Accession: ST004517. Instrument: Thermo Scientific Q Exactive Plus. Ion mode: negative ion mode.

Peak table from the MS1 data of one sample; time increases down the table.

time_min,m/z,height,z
10.87,499.3287,3.7e5,1
10.87,379.2134,1.6e5,1
10.87,315.1820,1.3e5,1
10.87,399.1854,1.1e5,1
10.89,248.0982,2.6e5,1
10.90,293.1402,3.0e5,1
10.90,450.2985,1.1e5,1
10.90,115.0402,9.4e4,-
10.91,190.9290,3.3e5,-
10.91,487.2857,3.0e5,1
10.91,415.2169,5.2e5,1
10.91,487.2381,4.6e5,1
10.91,527.2695,2.0e5,1
10.93,481.3180,2.7e5,1
10.94,453.2865,9.5e5,1
10.95,423.2759,4.5e5,1
10.95,511.2862,4.0e5,1
10.95,315.1357,2.2e5,-
10.95,393.2653,1.1e5,1
10.96,587.2883,4.7e5,1
10.96,465.1959,1.1e5,1
10.97,273.1713,1.8e5,1
10.97,511.3283,3.4e5,1
10.97,401.0883,1.1e5,1
10.98,517.2847,1.7e5,1
10.99,409.2237,4.7e5,1
10.99,426.2140,2.3e5,1
10.99,513.3447,1.6e5,1
10.99,639.3045,9.2e4,1
10.99,448.2348,8.8e4,1
11.00,487.2855,1.6e5,-
11.00,321.1712,1.5e5,-
11.01,290.1437,2.2e5,1
11.01,249.1112,1.3e5,1
11.02,391.2496,6.7e5,1
11.02,146.9662,6.0e5,-
11.02,553.3213,4.2e5,1
11.02,281.1399,1.3e5,1
11.02,437.2548,9.0e4,1
11.02,537.2148,8.8e4,1
11.03,341.1036,1.0e5,1
11.05,411.1851,8.7e5,1
11.05,101.9810,1.9e5,-
11.05,369.0596,1.1e5,-
11.05,483.3333,4.2e5,1
11.05,426.1458,2.0e5,1
11.06,89.0245,7.6e5,-
11.06,423.2757,7.2e5,1
11.06,283.1191,7.2e5,1
11.07,146.9661,8.2e5,-
11.07,430.2273,2.7e5,1
11.07,315.1356,2.5e5,-
11.08,587.2880,9.3e5,1
11.08,514.2784,1.8e5,-
11.08,479.3014,1.3e5,-
11.08,414.2324,1.3e5,-
11.08,709.3602,1.2e5,-
11.08,365.2335,9.8e4,-
11.09,90.6198,8.6e5,-
11.09,464.1830,7.1e5,1
11.09,242.1765,4.2e5,1
11.09,831.5875,2.7e5,1
11.09,311.1869,1.7e5,-
11.09,722.4309,1.4e5,-
11.09,100.9335,1.1e5,-
11.09,191.0351,1.0e5,-
11.09,635.4169,9.1e4,-
11.10,90.8440,9.1e5,-
11.10,116.9285,6.4e5,-
11.10,84.0091,3.8e5,-
11.10,579.3291,3.6e5,-
11.10,452.2586,3.3e5,-
11.10,466.2658,3.2e5,1
11.10,406.4055,3.0e5,-
11.10,408.1506,3.0e5,-
11.10,872.5210,2.6e5,-
11.10,497.3490,2.3e5,-
11.10,497.3130,2.2e5,1
11.10,877.5660,2.0e5,1
11.10,453.5978,1.8e5,-
11.10,452.9662,1.8e5,-
11.10,407.5462,1.7e5,-
11.10,84.0077,1.7e5,-
11.10,407.0082,1.5e5,-
11.10,868.5303,1.3e5,-
11.10,811.5818,1.1e5,-
11.10,490.2819,1.1e5,-
11.10,395.2076,1.1e5,-
11.10,525.3080,1.1e5,-
11.10,524.3598,1.0e5,-
11.10,96.9591,9.9e4,-
11.10,503.2685,9.6e4,-
11.10,164.0719,9.2e4,-
11.11,505.2580,3.8e5,1
11.11,113.3228,3.4e5,-
11.11,851.5952,3.3e5,1
11.11,531.3005,2.9e5,1
11.11,507.2058,2.8e5,1
11.11,415.2168,2.7e5,-
11.11,101.8214,2.7e5,-
